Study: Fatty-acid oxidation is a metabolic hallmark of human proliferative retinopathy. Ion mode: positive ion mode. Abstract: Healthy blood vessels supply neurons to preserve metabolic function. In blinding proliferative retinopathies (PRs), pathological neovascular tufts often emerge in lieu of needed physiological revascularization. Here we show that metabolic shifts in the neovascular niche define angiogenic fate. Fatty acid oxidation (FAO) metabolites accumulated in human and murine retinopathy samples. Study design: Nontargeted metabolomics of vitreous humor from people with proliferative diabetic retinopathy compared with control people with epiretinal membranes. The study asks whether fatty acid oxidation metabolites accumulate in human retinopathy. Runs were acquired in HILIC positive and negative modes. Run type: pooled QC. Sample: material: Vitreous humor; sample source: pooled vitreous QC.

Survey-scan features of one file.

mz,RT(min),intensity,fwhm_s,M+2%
110.009,8.68,3.7e7,5,14
94.045,8.68,8.7e6,4,-
123.040,8.68,5.8e6,6,13
223.989,8.68,4.5e6,5,28
169.046,8.68,3.1e6,4,12
82.014,8.68,2.2e6,4,14
111.009,8.69,4.7e6,6,4
128.019,8.69,1.6e7,3,-
129.066,8.70,8.4e6,2,-
152.038,8.72,7.4e6,6,-
129.066,8.72,6.6e6,4,-
152.038,8.72,3.0e6,3,-
130.086,8.73,2.5e6,2,-
128.019,8.74,8.8e6,3,-
74.096,8.74,3.2e6,2,-
125.986,8.76,8.5e6,2,-
167.013,8.76,4.8e6,2,-
74.096,8.77,3.4e6,5,-
84.960,8.78,7.2e6,2,-
125.986,8.79,3.2e7,2,-
143.997,8.79,3.0e6,3,-
198.185,8.80,2.6e6,22,-
102.034,8.80,2.3e6,3,-
84.960,8.81,1.1e7,5,-
125.986,8.83,4.7e7,3,1
167.013,8.83,2.6e7,4,1
255.944,8.83,3.9e6,7,-
214.917,8.83,3.4e6,8,2
90.526,8.83,2.4e6,5,-
204.123,8.83,1.7e8,5,1
143.997,8.83,4.1e6,6,-
84.960,8.84,1.0e7,5,-
125.986,8.86,4.3e7,8,-
84.960,8.90,7.4e6,2,-
141.959,8.90,2.4e6,2,-
167.013,8.91,1.7e7,8,-
162.112,8.92,2.2e6,2,-
146.117,8.94,4.1e6,5,-
141.066,8.94,3.4e6,2,-
84.960,8.95,5.3e6,3,-
162.112,8.96,7.9e7,2,-
138.055,8.96,5.4e6,4,-
141.066,8.96,4.8e6,3,1
118.086,8.98,4.3e6,4,-
246.171,8.99,2.0e6,8,-
162.112,9.01,2.4e8,5,1
163.115,9.02,1.8e7,6,1
140.068,9.03,1.9e6,2,-
118.086,9.05,1.4e8,2,-
125.986,9.05,1.3e7,5,-
118.086,9.07,1.7e8,4,-
140.068,9.07,4.2e6,4,-
257.147,9.07,3.9e6,3,-
156.042,9.07,3.4e6,5,7
198.185,9.08,2.6e6,3,-
125.986,9.11,8.6e6,3,-
74.096,9.12,3.2e6,5,-
198.185,9.13,2.6e6,2,-
141.959,9.16,5.6e6,4,-
144.982,9.16,2.5e6,30,-
125.986,9.18,5.8e6,3,-
162.112,9.20,1.1e7,6,-
167.013,9.21,3.4e6,15,-
74.096,9.25,3.2e6,6,-
198.185,9.25,2.7e6,7,-
141.959,9.26,5.6e6,7,-
175.119,9.28,9.5e7,6,-
176.122,9.28,6.2e6,6,-
158.027,9.28,2.9e6,40,-
197.101,9.28,2.2e6,6,-
144.102,9.31,7.9e6,2,-
141.959,9.32,5.8e6,6,-
145.105,9.32,2.2e6,2,-
189.134,9.33,1.9e6,5,-
125.986,9.34,4.2e6,8,-
198.185,9.34,2.8e6,5,-
74.096,9.35,3.2e6,7,-
144.102,9.36,1.5e8,5,-
116.071,9.36,2.3e6,12,-
212.103,9.37,2.0e6,5,-
116.071,9.38,2.6e6,2,-
145.105,9.41,8.2e6,3,-
144.982,9.41,1.9e6,2,-
182.985,9.44,1.3e7,86,12
158.027,9.44,2.8e6,12,-
147.113,9.44,6.5e6,2,-
130.086,9.44,4.6e6,2,-
125.986,9.44,3.2e6,5,-
169.095,9.47,2.4e6,2,2
147.113,9.49,3.9e7,2,-
130.086,9.49,2.8e7,5,-
84.081,9.49,2.7e6,5,-
147.113,9.50,3.7e7,5,-
156.077,9.50,5.5e6,3,-
148.116,9.50,2.5e6,5,-
141.959,9.51,4.0e6,4,-
141.959,9.53,4.8e6,4,-
156.077,9.54,6.9e6,4,-
156.077,9.59,5.8e6,3,-
74.096,9.59,3.1e6,15,-
214.089,9.60,1.5e7,122,-
158.027,9.60,2.9e6,6,-
156.077,9.63,4.6e6,6,-
74.096,9.65,3.2e6,6,-
229.155,9.71,6.8e6,5,-
141.959,9.71,6.6e6,12,-
74.096,9.72,3.0e6,2,-
74.096,9.75,3.1e6,3,-
125.986,9.75,2.3e6,8,-
74.096,9.77,3.0e6,3,-
158.027,9.77,2.5e6,4,-
198.185,9.78,2.7e6,50,-
161.128,9.78,2.1e6,2,-
203.150,9.81,7.2e6,5,-
161.128,9.82,3.4e6,3,-
74.096,9.83,3.1e6,3,-
144.982,9.86,2.4e6,6,-
125.986,9.87,2.1e6,7,-
141.959,9.88,5.0e6,7,-
144.982,9.92,2.6e6,18,-
158.027,9.96,2.9e6,10,-
141.959,9.98,4.5e6,3,-
158.027,10.00,2.8e6,3,-
125.986,10.02,1.9e6,14,-
74.096,10.05,3.1e6,9,-
170.092,10.06,2.3e6,8,-
158.027,10.11,2.9e6,10,-
125.986,10.20,1.8e6,5,-
141.959,10.21,4.6e6,12,-
74.096,10.21,2.9e6,5,-
74.096,10.27,2.8e6,3,-
198.185,10.28,2.7e6,107,-
158.027,10.29,2.9e6,2,-
144.982,10.32,2.2e6,5,-
158.027,10.33,2.9e6,3,-
74.096,10.34,3.1e6,6,-
158.027,10.37,3.0e6,5,-
141.959,10.39,4.4e6,20,-
198.124,10.45,2.4e6,5,-
74.096,10.47,2.9e6,7,-
229.155,10.48,2.9e6,6,1
258.110,10.51,8.5e6,5,1
74.096,10.54,2.9e6,5,-
141.959,10.70,4.3e6,3,-
158.027,10.70,2.9e6,7,-
74.096,10.71,2.9e6,10,-
144.982,10.73,2.6e6,2,-
144.982,10.74,2.8e6,4,-
74.096,10.81,3.0e6,3,-
144.982,10.88,3.1e6,8,-
144.982,10.96,3.3e6,3,-
158.027,10.98,3.2e6,13,-
144.982,11.00,3.6e6,3,-
74.096,11.08,2.9e6,2,-
144.982,11.13,4.0e6,9,-
141.959,11.15,3.6e6,12,-
158.027,11.15,3.1e6,5,-
74.096,11.15,2.9e6,7,-
144.982,11.19,4.1e6,7,-
74.096,11.24,2.8e6,2,-
141.959,11.26,3.6e6,2,-
158.027,11.30,3.1e6,7,-
141.959,11.32,3.5e6,2,-
74.096,11.39,2.9e6,10,-
189.160,11.43,3.9e6,7,1
144.982,11.44,2.1e6,5,-
74.096,11.47,2.8e6,4,-
158.027,11.49,2.9e6,7,-
74.096,11.50,2.9e6,5,-
158.027,11.58,3.1e6,7,-
74.096,11.61,2.8e6,6,-
141.959,11.69,3.2e6,2,-
74.096,11.74,2.8e6,12,-
158.027,11.75,2.9e6,3,-
214.089,11.78,1.7e7,109,-
141.959,11.78,3.4e6,10,-
158.027,11.78,3.4e6,10,-
141.959,11.84,3.4e6,11,-
74.096,11.91,2.9e6,5,-
158.027,11.95,2.8e6,2,-
74.096,12.00,2.8e6,5,-
141.959,12.01,3.3e6,5,-
74.096,12.06,2.7e6,2,-
141.959,12.07,3.2e6,3,-
158.027,12.09,3.3e6,3,-
198.185,12.10,2.6e6,6,-
74.096,12.11,2.7e6,3,-
74.096,12.12,2.7e6,3,-
141.959,12.15,3.3e6,8,-
74.096,12.17,2.8e6,4,-
158.027,12.22,3.0e6,2,-
141.959,12.26,3.0e6,2,-
74.096,12.27,2.7e6,5,-
158.027,12.29,3.2e6,9,-
144.982,12.29,2.1e6,3,-
74.096,12.31,2.8e6,6,-
141.959,12.32,3.1e6,3,-
144.982,12.32,2.3e6,7,-
74.096,12.44,2.8e6,8,-
144.982,12.45,2.2e6,7,-
198.185,12.47,2.6e6,65,-
158.027,12.50,3.3e6,13,-
74.096,12.50,2.7e6,5,-
141.959,12.54,3.3e6,2,-
158.027,12.55,3.0e6,3,-
141.959,12.56,3.5e6,4,-
144.982,12.62,2.5e6,9,-
74.096,12.65,2.7e6,7,-
158.027,12.67,3.3e6,5,-
74.096,12.70,2.8e6,18,-
144.982,12.71,2.7e6,6,-
158.027,12.73,3.4e6,4,-
141.959,12.74,3.1e6,2,-
144.982,12.79,2.4e6,15,-
141.959,12.82,3.6e6,6,-
158.027,12.82,3.5e6,12,-
141.959,12.90,3.2e6,4,-
158.027,13.04,3.4e6,3,-
74.096,13.10,2.6e6,9,-
158.027,13.14,3.6e6,15,-
74.096,13.18,2.5e6,3,-
141.959,13.21,3.6e6,3,-
74.096,13.27,2.6e6,3,-
141.959,13.30,3.6e6,3,-
158.027,13.32,3.5e6,7,-
141.959,13.38,3.7e6,14,-
158.027,13.43,3.4e6,2,-
141.959,13.49,3.6e6,2,-
74.096,13.52,2.8e6,14,-
74.096,13.63,2.5e6,3,-
158.027,13.66,3.3e6,13,-
141.959,13.69,3.3e6,3,-
141.959,13.73,3.5e6,7,-
74.096,13.78,2.6e6,7,-
141.959,13.81,3.3e6,2,-
158.027,13.83,3.7e6,6,-
74.096,13.87,2.5e6,2,-
158.027,13.89,3.2e6,3,-
74.096,13.89,2.6e6,9,-
158.027,13.95,3.3e6,5,-
198.185,13.99,2.6e6,116,-
74.096,14.00,2.5e6,3,-
158.027,14.02,3.6e6,5,-
141.959,14.02,3.6e6,15,-
74.096,14.03,2.5e6,2,-
141.959,14.08,3.1e6,2,-
158.027,14.09,2.7e6,3,-
74.096,14.13,2.5e6,3,-
74.096,14.16,2.5e6,2,-
74.096,14.16,2.5e6,2,-
74.096,14.18,2.6e6,2,-
74.096,14.22,2.5e6,8,-
74.096,14.32,2.6e6,5,-
158.027,14.34,3.4e6,14,-
74.096,14.38,2.5e6,3,-
74.096,14.47,2.5e6,2,-
141.959,14.50,3.4e6,12,-
74.096,14.52,2.5e6,6,-
158.027,14.53,3.5e6,3,-
158.027,14.58,3.2e6,6,-
74.096,14.63,2.5e6,4,-
74.096,14.67,2.5e6,5,-
141.959,14.72,3.5e6,6,-
158.027,14.72,3.3e6,6,-
74.096,14.78,2.5e6,6,-
74.096,14.85,2.5e6,2,-
158.027,14.87,3.4e6,7,-
141.959,14.94,3.1e6,3,-
74.096,14.95,2.6e6,12,-
74.096,14.98,2.4e6,3,-
141.959,14.98,3.4e6,8,-
158.027,15.02,3.3e6,12,-
158.027,15.11,3.4e6,2,-
74.096,15.24,2.5e6,8,-
158.027,15.26,3.2e6,15,-
141.959,15.32,3.4e6,20,-
74.096,15.32,2.6e6,10,-
158.027,15.43,3.3e6,9,-
74.096,15.46,2.6e6,3,-
141.959,15.50,3.4e6,5,-
141.959,15.63,3.4e6,9,-
74.096,15.63,2.6e6,8,-
158.027,15.64,3.4e6,9,-
158.027,15.73,3.2e6,5,-
74.096,15.75,2.6e6,6,-
158.027,15.79,3.5e6,2,-
74.096,15.87,2.4e6,2,-
74.096,15.92,2.6e6,13,-
141.959,15.94,3.0e6,4,-
74.096,15.94,2.5e6,2,-
158.027,15.95,3.4e6,5,-
